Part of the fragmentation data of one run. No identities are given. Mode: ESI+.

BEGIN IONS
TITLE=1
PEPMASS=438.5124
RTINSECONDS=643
270.3115 100
214.2533 78
371.1605 62
271.3243 58
304.1284 56
END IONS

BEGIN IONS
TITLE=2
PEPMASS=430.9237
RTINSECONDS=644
226.9513 100
158.9613 28
159.9663 10
429.3222 8
90.9793 8
429.1643 7
236.9848 7
365.2712 7
136.0977 7
203.0547 7
210.1143 7
415.2409 7
429.2615 7
184.8871 6
249.1127 6
428.3198 6
185.1309 6
227.9478 6
428.8228 6
289.1873 6
388.2384 6
428.4067 6
413.4138 6
429.2289 6
202.9611 6
294.9391 5
END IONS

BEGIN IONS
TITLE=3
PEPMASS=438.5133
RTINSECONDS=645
371.1602 100
186.2241 42
END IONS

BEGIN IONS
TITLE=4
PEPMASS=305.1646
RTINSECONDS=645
235.9110 100
303.1128 94
115.9669 83
235.1474 81
303.1826 74
303.1411 70
END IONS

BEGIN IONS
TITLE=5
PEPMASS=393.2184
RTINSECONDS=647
226.9518 100
137.0982 51
391.2795 48
362.1898 47
391.1505 46
185.1556 44
156.0763 42
171.0233 42
255.0569 40
158.9657 32
391.1955 26
END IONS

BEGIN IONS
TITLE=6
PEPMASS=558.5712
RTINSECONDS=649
352.8930 100
216.9250 90
226.9520 85
425.0141 80
184.9843 74
162.9400 69
294.9519 67
365.8870 63
555.5434 63
362.9200 62
421.2436 62
556.3499 62
516.5214 57
518.0060 57
421.9015 56
547.8768 56
527.8227 53
555.8552 53
381.2926 52
425.1281 52
284.9044 51
420.8865 51
243.9343 50
268.8445 50
471.0864 50
285.9299 49
424.8951 49
556.8671 49
END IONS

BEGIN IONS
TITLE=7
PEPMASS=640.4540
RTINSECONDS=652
158.9610 100
637.3486 81
283.2636 74
293.2015 71
233.0398 69
296.1876 67
218.9200 65
465.5185 65
339.1595 64
373.2489 64
469.9519 64
571.4750 64
128.9522 62
638.5893 62
207.9533 61
606.8716 61
465.2179 60
226.9491 58
261.1506 58
472.8903 58
638.4540 58
336.9675 57
555.7415 57
282.3207 56
326.1324 56
569.3320 56
638.4037 56
122.0961 54
END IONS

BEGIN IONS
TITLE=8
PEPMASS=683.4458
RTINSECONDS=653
226.9480 100
158.9635 62
251.1366 47
352.8304 46
392.8835 46
320.8680 42
534.5941 42
437.2466 41
584.8984 40
441.2915 39
681.4102 39
518.2425 38
174.9361 37
586.5312 36
607.3571 35
283.2612 35
243.9441 34
267.1573 34
423.8914 34
122.1005 33
130.0824 33
184.8980 33
458.9205 33
421.2035 32
443.8551 32
382.1254 31
456.0301 31
615.9659 31
END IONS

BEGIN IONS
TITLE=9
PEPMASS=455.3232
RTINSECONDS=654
455.3165 100
453.2908 4
320.8704 4
252.8777 2
175.0142 2
453.2124 2
452.8185 2
452.2315 2
442.4742 2
391.6826 2
448.1144 2
453.4090 2
398.3676 2
268.1644 2
174.9473 2
453.0954 2
453.5136 2
333.2417 2
269.1202 2
437.4521 2
452.3012 2
328.3874 2
412.1739 2
210.0430 1
375.0596 1
231.0791 1
371.1691 1
453.4780 1
END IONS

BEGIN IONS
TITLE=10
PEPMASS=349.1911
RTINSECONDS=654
265.0350 100
285.1378 89
309.2950 85
180.8080 82
259.0876 80
347.2542 75
202.0131 65
265.9625 65
238.8521 64
347.1690 62
END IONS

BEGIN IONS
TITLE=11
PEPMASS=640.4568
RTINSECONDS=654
226.9512 100
283.2662 98
637.3806 77
371.1626 74
607.8547 72
571.3951 71
455.3180 70
514.1116 66
615.7953 63
628.8928 63
232.9738 60
457.2481 59
281.0457 58
568.3257 58
572.3290 57
108.0940 55
173.1461 55
591.3052 55
158.9641 54
404.9008 54
322.8889 53
311.3017 52
119.0849 49
197.9742 49
597.9200 49
230.0033 48
257.0732 48
561.3973 48
END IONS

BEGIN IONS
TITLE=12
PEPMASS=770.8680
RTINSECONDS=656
226.9526 100
498.9013 48
430.9133 18
158.9661 16
566.8914 16
362.9279 16
634.8795 12
767.5726 12
644.1714 12
285.1407 10
499.9179 10
189.0951 10
388.8473 10
431.0191 10
201.0663 10
197.9795 9
387.2712 9
200.9619 9
441.2887 9
228.9628 9
294.9428 9
363.9305 9
369.2080 9
147.1207 8
320.8746 8
137.0539 8
497.4253 8
524.8225 8
END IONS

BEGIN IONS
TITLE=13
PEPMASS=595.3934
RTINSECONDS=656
252.8750 100
362.9348 56
526.2964 52
173.0254 40
344.7839 36
375.1940 36
592.9171 36
227.9460 36
226.9825 35
552.1078 34
460.9276 33
593.2612 33
593.3653 33
494.5732 31
591.4593 31
158.9664 31
228.9658 31
459.0281 31
553.8863 31
320.8653 30
325.0615 30
343.1229 30
188.0838 29
311.3596 29
418.9935 29
226.9530 29
593.4163 29
286.3047 28
END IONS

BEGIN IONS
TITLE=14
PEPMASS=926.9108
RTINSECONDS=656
494.5668 100
565.2863 62
566.2902 29
495.5688 23
653.2990 19
226.9495 17
844.5941 14
494.2653 8
579.2578 7
607.2534 6
567.3135 6
495.5140 6
593.2788 5
654.3064 5
496.5756 5
529.2266 5
592.8541 5
362.9292 5
427.2837 5
576.2822 4
845.5831 4
264.9277 4
513.1727 4
415.7813 4
828.1367 4
158.9638 4
503.2973 4
556.8036 4
END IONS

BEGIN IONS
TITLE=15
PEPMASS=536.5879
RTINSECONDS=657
453.7861 100
455.3134 86
129.9871 81
265.9622 77
318.7835 77
534.5646 74
284.2956 68
534.8427 66
285.3385 55
158.9686 53
534.3320 48
298.8757 47
354.3499 47
487.3333 47
388.0776 46
285.3054 45
316.7907 45
226.9550 42
318.8095 42
435.0687 42
468.9429 42
282.3141 41
470.9319 41
315.1527 40
131.0877 39
506.5341 39
271.1178 38
312.3290 38
END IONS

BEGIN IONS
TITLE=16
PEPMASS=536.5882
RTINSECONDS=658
226.9568 100
265.9644 89
284.2921 83
520.5840 65
271.1182 47
122.1029 45
439.7186 44
455.3096 44
180.9656 42
499.2776 41
158.9643 40
371.1651 39
533.5049 39
151.0965 39
318.7993 39
483.3965 39
268.9629 38
526.1842 38
200.8602 37
327.2984 37
451.7863 37
400.8015 36
108.0834 35
451.1182 35
336.9271 34
494.5571 34
228.2314 33
410.4857 33
END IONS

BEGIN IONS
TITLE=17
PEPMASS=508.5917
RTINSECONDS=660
441.2927 100
442.3058 73
438.2422 51
234.8940 47
390.1587 45
506.5651 43
226.9503 42
142.0639 40
270.3165 40
139.0766 39
285.8163 37
371.1637 37
467.3242 37
439.1552 36
125.0453 35
442.9211 35
466.4992 35
269.2991 34
471.0662 34
310.3206 32
370.0532 32
200.0964 31
352.1171 31
442.8644 31
488.4591 31
284.3297 30
437.2363 30
505.3513 29
END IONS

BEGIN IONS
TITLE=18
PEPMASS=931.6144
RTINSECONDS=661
565.2812 100
566.2878 79
567.2901 24
495.5710 22
653.2990 19
494.5659 15
844.5860 14
607.2480 8
654.3000 8
845.5920 8
593.2812 6
547.2399 6
438.5034 6
563.2285 6
320.8618 5
621.2761 5
388.8677 5
655.3008 5
846.5922 5
252.8779 5
503.2556 5
430.9235 4
537.2441 4
885.5507 4
502.2446 4
226.9541 4
495.2694 4
493.2652 3
END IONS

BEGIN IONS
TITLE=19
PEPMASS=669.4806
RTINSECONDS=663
667.4005 100
226.9510 76
158.9640 57
430.9178 56
362.9273 55
498.9001 48
469.9180 40
666.7017 28
666.9952 28
667.4497 28
537.9142 27
667.6514 27
283.2591 26
311.2881 24
401.9371 24
601.3162 23
146.0942 20
319.8097 20
333.9538 19
51.0255 19
394.2980 19
165.0101 19
205.1108 19
458.8535 18
132.1063 17
569.5844 17
108.0856 16
128.9593 16
END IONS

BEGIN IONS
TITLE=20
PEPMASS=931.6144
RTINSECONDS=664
565.2823 100
566.2876 91
567.2886 33
653.2998 27
844.5877 17
654.3058 17
494.5644 13
607.2491 13
845.5895 11
885.5684 9
388.8492 8
594.2797 8
608.2586 8
495.5703 7
503.2389 6
226.9554 6
568.2843 6
655.3104 6
847.5966 6
493.2604 6
606.2534 6
846.5896 5
494.2712 5
593.2789 4
705.1547 4
498.9255 4
158.9669 4
312.2905 4
END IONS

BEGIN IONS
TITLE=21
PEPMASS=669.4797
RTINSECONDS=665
667.4040 100
226.9532 93
158.9646 63
312.3034 42
362.9234 41
537.9112 35
363.9261 33
554.6070 30
658.9536 30
283.2669 29
498.8965 28
534.8660 28
311.2947 27
298.9034 27
667.1378 25
634.8775 24
666.8551 24
586.8980 23
227.9577 23
228.9504 22
446.3286 22
666.7112 22
159.9664 21
613.5237 21
667.2715 21
265.9597 20
456.8596 20
624.7701 20
END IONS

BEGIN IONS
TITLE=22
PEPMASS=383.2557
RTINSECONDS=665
342.2228 100
344.2215 59
343.2231 24
315.2115 14
345.2275 13
259.1424 9
231.1141 7
245.1319 7
161.0370 6
205.0890 6
217.1010 6
175.0543 5
318.2121 5
273.2095 5
203.0857 5
233.1171 5
316.2130 5
130.9669 4
158.9988 4
191.0649 4
188.0508 4
189.0674 4
228.0779 4
104.9734 4
246.1303 4
133.0043 4
147.0240 4
216.0965 4
END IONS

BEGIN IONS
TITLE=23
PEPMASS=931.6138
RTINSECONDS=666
565.2784 100
566.2853 55
653.2993 28
844.5889 17
567.2857 15
607.2503 12
654.2994 12
845.5873 11
495.5664 9
226.9522 8
493.2618 6
494.5663 6
593.2740 6
594.2769 5
606.2413 4
158.9648 4
519.2369 4
265.9675 4
847.6072 4
885.5526 4
609.2606 4
655.2975 3
566.3505 3
252.8845 3
496.5748 3
872.5507 3
796.7769 3
871.5722 3
END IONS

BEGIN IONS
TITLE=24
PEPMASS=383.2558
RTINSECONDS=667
342.2204 100
344.2214 50
343.2261 36
315.2095 29
345.2236 13
381.4014 13
317.2121 11
217.1152 10
191.0617 9
273.1703 9
381.2265 9
144.9771 9
322.3437 8
217.1622 8
315.9440 8
316.2066 8
134.0112 8
205.0785 8
352.3476 8
190.0753 7
220.1033 7
244.1084 7
249.9138 7
275.1645 7
258.1355 7
293.2214 7
230.9477 7
147.9469 6
END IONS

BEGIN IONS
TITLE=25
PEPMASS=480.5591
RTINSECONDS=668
441.2946 100
379.1854 46
413.1865 46
411.2308 41
166.9376 41
442.3011 38
242.2773 37
475.7026 37
478.3196 36
155.0803 33
478.2149 33
477.7754 33
478.0452 33
185.8923 32
478.7809 32
399.1922 31
308.1779 29
422.2819 29
149.0359 28
461.0412 28
477.3129 24
441.3526 22
END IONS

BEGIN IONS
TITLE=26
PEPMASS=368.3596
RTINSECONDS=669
282.3157 100
326.3408 70
308.3311 28
283.3215 20
298.3122 13
327.3445 12
252.8730 10
312.3258 8
324.3316 6
171.1142 6
231.0966 5
289.9970 5
300.9681 5
132.9837 5
310.3382 5
299.2545 5
366.3340 5
186.8737 5
299.3165 5
284.9757 5
284.2975 4
301.2237 4
341.2302 4
276.8667 4
284.8447 4
325.8309 4
329.2347 4
309.2102 4
END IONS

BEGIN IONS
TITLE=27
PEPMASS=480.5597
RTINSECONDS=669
441.2962 100
144.9440 79
442.3000 72
477.2615 70
265.9780 65
437.4843 49
294.1773 47
243.2827 45
478.3946 45
478.5010 44
477.4287 43
478.1951 43
227.1052 41
256.2914 41
477.4679 40
278.1000 39
343.7901 39
477.1765 39
266.0332 38
443.2971 35
478.3155 35
END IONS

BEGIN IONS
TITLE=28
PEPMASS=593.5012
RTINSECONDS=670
497.2781 100
498.2831 40
315.1941 26
441.2124 17
252.8759 8
553.3425 8
173.0802 8
590.4176 8
320.8636 8
184.8861 7
525.2910 7
441.2849 6
442.2221 6
554.3527 6
550.4529 5
565.1984 5
253.8888 5
160.9775 5
155.0757 5
435.4636 5
171.1168 5
561.0800 5
252.9663 5
285.3017 5
443.2353 5
355.2424 4
354.8224 4
230.9333 4
END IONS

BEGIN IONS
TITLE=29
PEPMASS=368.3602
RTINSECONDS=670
282.3167 100
326.3425 66
283.3215 25
327.3477 20
308.3326 11
252.8795 8
328.3487 5
284.3232 5
352.3486 4
310.3388 3
298.3077 3
324.3178 3
309.3385 3
166.8404 3
117.1530 3
337.1252 3
197.9822 2
146.0556 2
51.0169 2
133.0916 2
END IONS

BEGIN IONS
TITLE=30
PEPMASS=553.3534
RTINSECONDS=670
497.2792 100
498.2784 40
551.3552 17
441.2150 13
550.6282 11
553.3541 9
551.6448 5
226.9559 5
499.2892 4
551.8268 4
442.2156 4
282.3198 3
437.5011 3
522.3062 3
385.1506 3
271.2919 3
272.1941 3
199.0871 3
543.3785 3
388.7057 3
441.2683 3
171.0700 3
235.0497 3
280.8883 3
410.7922 3
155.0708 2
376.2700 2
497.5580 2
END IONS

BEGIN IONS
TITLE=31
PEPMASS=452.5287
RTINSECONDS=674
227.7445 100
303.1057 90
287.1300 87
385.1430 83
179.1095 76
370.8155 73
450.4958 73
178.9897 71
366.1241 71
175.0206 68
226.2542 65
413.2729 65
450.7588 65
218.9114 63
353.1224 63
449.9394 63
187.0914 62
385.1835 62
386.8596 62
198.1557 59
328.3469 56
385.2408 44
END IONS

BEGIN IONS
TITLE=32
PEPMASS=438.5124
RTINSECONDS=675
242.2937 100
226.9530 71
371.1615 46
399.9218 43
304.6777 41
373.2343 40
401.2642 40
422.9258 39
302.2266 38
306.9470 38
305.1365 37
354.9766 37
259.0392 36
370.9731 35
271.3282 35
410.7240 35
284.2844 34
427.1562 34
306.8877 33
338.0067 33
346.7972 33
406.2198 33
435.3727 33
214.2584 32
333.8810 32
351.2553 32
END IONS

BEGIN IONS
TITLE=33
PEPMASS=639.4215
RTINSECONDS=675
197.9767 100
311.2961 92
226.9548 88
283.2669 83
636.4200 67
312.2840 57
569.3170 53
570.3221 52
283.3121 51
313.0124 51
232.9826 49
373.1536 49
594.3380 49
320.2546 48
365.3937 48
481.2638 48
547.3389 47
294.1197 46
636.5899 46
184.8904 45
298.9314 45
136.0864 44
158.9639 44
362.9023 44
492.5678 44
636.2552 43
306.8424 42
634.3891 42
END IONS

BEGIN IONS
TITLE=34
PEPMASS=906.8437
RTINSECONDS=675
226.9520 100
903.5744 36
904.5670 24
294.9393 23
498.9056 22
770.8526 21
494.5714 21
634.8717 19
362.9277 19
158.9650 17
703.8616 15
702.8597 15
566.8897 15
624.2790 14
771.8588 13
706.4094 13
376.0735 12
326.8929 11
227.9530 11
317.1386 11
430.9132 11
623.2652 11
550.2616 10
165.0893 10
295.9383 10
565.2369 10
437.1769 10
265.9554 10
END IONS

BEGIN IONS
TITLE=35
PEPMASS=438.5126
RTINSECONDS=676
435.2964 100
286.3147 87
371.1579 86
315.1605 82
425.8280 72
357.1667 58
421.4368 58
242.2767 53
273.1339 53
301.0475 52
304.9657 51
402.2490 51
185.8873 50
373.1707 49
173.9847 48
320.8614 48
435.2536 48
436.3527 48
129.9872 47
293.2768 47
332.7578 47
210.1145 46
157.0823 44
210.0049 44
355.1974 44
406.3588 44
436.4193 44
322.8809 43
END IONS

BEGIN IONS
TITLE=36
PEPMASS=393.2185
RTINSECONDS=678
226.9541 100
158.9656 63
258.0732 47
362.1833 46
391.3521 43
325.0313 42
120.9951 41
129.9877 41
347.7994 39
358.2395 36
167.0286 35
210.8342 33
186.8851 28
END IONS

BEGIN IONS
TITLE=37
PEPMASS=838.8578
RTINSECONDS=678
226.9543 100
430.9133 30
158.9652 21
702.8651 21
362.9295 20
770.8507 16
567.9052 15
320.8717 14
634.8900 12
566.8920 12
771.5026 11
836.6078 10
439.5097 9
295.0596 9
105.0696 9
499.9063 9
261.2257 8
585.1127 8
142.0525 8
603.9604 8
226.8990 8
389.1975 8
464.9667 8
605.3259 8
635.2880 8
633.3231 8
711.4127 8
523.5978 8
END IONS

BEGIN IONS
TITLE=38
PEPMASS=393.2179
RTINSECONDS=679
158.9622 100
226.9519 98
114.1035 50
159.9667 44
367.7754 44
150.0294 38
391.1850 38
377.1782 38
375.2095 37
146.9856 36
390.2654 36
113.1192 33
113.0134 33
391.2411 33
390.2969 32
244.1934 31
188.9842 27
END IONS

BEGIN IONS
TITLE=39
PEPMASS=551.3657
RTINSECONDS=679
482.2582 100
481.2672 64
548.5735 56
226.9566 55
185.8930 52
171.0623 51
67.0469 49
324.3672 49
265.9687 48
200.1023 46
282.3181 46
549.3004 45
465.5196 43
464.5241 42
268.3017 40
158.9639 39
510.5476 38
511.4159 38
548.4709 37
385.2217 37
503.2349 36
506.5442 36
420.1677 35
199.0929 34
270.3162 34
283.3206 33
508.5280 33
549.5880 29
END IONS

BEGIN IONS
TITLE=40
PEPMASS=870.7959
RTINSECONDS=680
226.9524 100
430.9102 32
498.8965 25
634.8629 21
868.5878 15
593.2886 14
592.2778 12
390.8672 12
533.2528 12
336.9266 11
441.2646 11
198.1252 11
293.1273 10
566.8885 10
242.9138 10
158.9629 10
195.0946 10
364.3559 10
634.9080 10
588.1871 10
226.8686 9
335.0166 9
671.9128 9
345.6752 9
431.9163 9
494.5670 9
506.2979 9
519.2410 9
END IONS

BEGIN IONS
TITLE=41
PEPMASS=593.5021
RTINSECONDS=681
315.1889 100
525.2874 67
456.8395 59
226.9517 40
492.5535 40
388.8464 36
320.8624 35
494.5655 29
590.3939 28
184.8896 28
591.5085 26
509.2785 26
516.5082 24
591.3724 24
591.4181 24
516.5715 23
527.3047 23
362.1697 21
490.0341 21
390.8304 21
325.0547 20
485.2699 20
553.5894 20
557.3654 20
558.3290 20
252.8806 20
458.8902 20
495.5266 20
END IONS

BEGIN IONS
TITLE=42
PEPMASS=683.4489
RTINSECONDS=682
243.9464 100
158.9630 73
455.3616 65
623.4899 62
371.1551 59
129.9867 58
339.1767 56
379.9080 56
447.8956 55
679.5099 53
268.3027 49
636.7739 49
242.9217 48
525.5930 48
577.1584 48
646.3975 48
239.2382 47
429.2831 47
613.3416 47
681.4835 45
360.2172 44
362.9351 44
391.9005 44
585.5149 44
679.6541 44
681.0142 44
251.2556 43
266.9938 43
END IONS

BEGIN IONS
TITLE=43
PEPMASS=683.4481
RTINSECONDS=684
226.9513 100
158.9659 86
135.0033 81
681.4111 63
456.5339 57
680.3589 49
638.3660 48
401.9434 47
312.3099 44
663.4536 42
430.9738 41
681.3456 41
213.0866 40
272.1924 40
278.8755 40
613.3616 40
205.2005 39
481.8806 39
512.2227 39
545.3347 39
188.1071 37
243.9398 36
337.2656 36
388.8564 36
422.8983 36
499.9062 36
633.8585 36
681.2781 36
END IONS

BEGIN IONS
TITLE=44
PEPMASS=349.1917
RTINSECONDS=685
303.2610 100
137.0931 82
218.1720 72
347.2669 67
314.8132 64
347.1298 59
347.3040 59
END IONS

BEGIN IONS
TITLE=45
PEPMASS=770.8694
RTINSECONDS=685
226.9509 100
498.9008 43
634.8732 38
362.9276 30
430.9168 20
702.8879 20
158.9663 19
566.8867 17
766.4800 14
359.8857 13
701.3985 11
431.9106 11
268.2968 10
570.3473 10
691.3381 10
731.4277 10
227.9683 10
719.6500 10
745.8425 10
386.9762 9
755.5324 9
218.8874 9
229.9569 9
495.5788 9
767.5120 9
722.5734 9
297.1574 9
745.3480 9
END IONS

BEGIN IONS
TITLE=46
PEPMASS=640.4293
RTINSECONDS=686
226.9491 100
461.0414 88
569.3039 79
108.0831 76
579.5288 71
536.3851 68
637.9460 68
637.4966 66
406.8235 64
614.6718 63
282.3171 62
339.0492 62
199.0921 61
236.8804 61
371.1595 61
230.9267 59
379.1972 59
638.6600 59
638.5247 58
439.8176 57
553.2850 57
558.5312 57
576.9206 57
325.2090 55
458.4000 55
638.7115 55
255.2436 54
459.2995 53
END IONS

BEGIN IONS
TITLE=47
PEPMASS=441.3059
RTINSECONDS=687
438.5029 100
439.5074 72
438.2449 24
226.9665 15
227.2079 15
175.1106 12
351.2038 12
357.1591 11
439.2365 11
219.9675 11
348.9248 10
158.9617 10
361.7589 10
439.2688 10
288.1503 9
242.2828 9
315.1525 9
371.1655 9
187.1900 9
338.8714 9
372.1746 8
439.3282 8
END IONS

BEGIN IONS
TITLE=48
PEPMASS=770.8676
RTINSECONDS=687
226.9524 100
498.9020 40
566.8930 23
158.9673 19
430.9145 18
634.8827 12
362.9318 10
767.5070 9
768.7338 8
294.9474 8
395.1606 8
469.9135 8
429.9091 8
566.9521 8
455.3225 8
768.1986 8
472.9615 7
150.0931 7
195.0004 7
175.0290 7
291.8922 7
200.9509 7
309.8169 7
448.3127 7
605.9037 7
296.9950 7
495.5592 6
289.1377 6
END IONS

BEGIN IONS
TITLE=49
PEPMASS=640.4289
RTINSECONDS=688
570.3135 100
225.1725 96
231.9271 89
333.9434 88
199.0904 86
464.3831 86
94.0656 84
580.6056 84
310.3111 81
282.3215 79
298.9698 79
300.9552 79
486.1760 79
198.1003 77
638.3896 77
525.8615 75
638.6846 75
156.0741 74
506.4510 74
294.9741 72
371.1683 70
440.8782 70
507.1486 67
569.3314 67
306.8813 65
362.9219 65
488.8698 65
621.3593 65
END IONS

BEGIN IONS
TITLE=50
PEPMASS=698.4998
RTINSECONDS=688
698.4948 100
226.9518 43
566.8917 25
158.9656 16
430.9181 12
696.2978 10
695.3146 10
158.9846 10
164.9186 10
294.9576 10
373.2665 10
694.3110 9
483.2761 9
627.3679 9
694.5441 9
133.0692 9
205.1685 9
415.3203 8
498.8987 8
567.9156 8
265.9638 8
243.1752 8
310.2871 8
364.9321 8
645.2906 8
696.5015 8
383.1594 8
414.1571 8
END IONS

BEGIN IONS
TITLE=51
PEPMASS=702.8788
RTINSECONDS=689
226.9527 100
430.9193 69
699.5019 56
362.9319 39
158.9672 32
566.8939 24
698.9937 23
634.8796 21
700.0004 17
431.9219 14
220.1126 13
498.9156 13
275.1619 12
181.9100 11
179.1051 11
341.1253 11
401.9437 11
665.4357 11
369.2476 10
698.4714 10
85.9264 10
659.4681 10
205.1030 10
269.0098 10
500.9075 10
200.9513 9
670.4818 9
219.1098 9
END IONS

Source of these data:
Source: Cyanobacteria
MS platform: maXis
Preparation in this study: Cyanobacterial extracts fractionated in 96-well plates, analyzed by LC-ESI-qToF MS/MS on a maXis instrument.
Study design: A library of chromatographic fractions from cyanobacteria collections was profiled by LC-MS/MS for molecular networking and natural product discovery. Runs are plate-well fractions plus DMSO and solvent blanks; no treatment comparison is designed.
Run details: method: LC-ESI-qToF MS/MS, maXis
Project: Cyanobacteria
Repository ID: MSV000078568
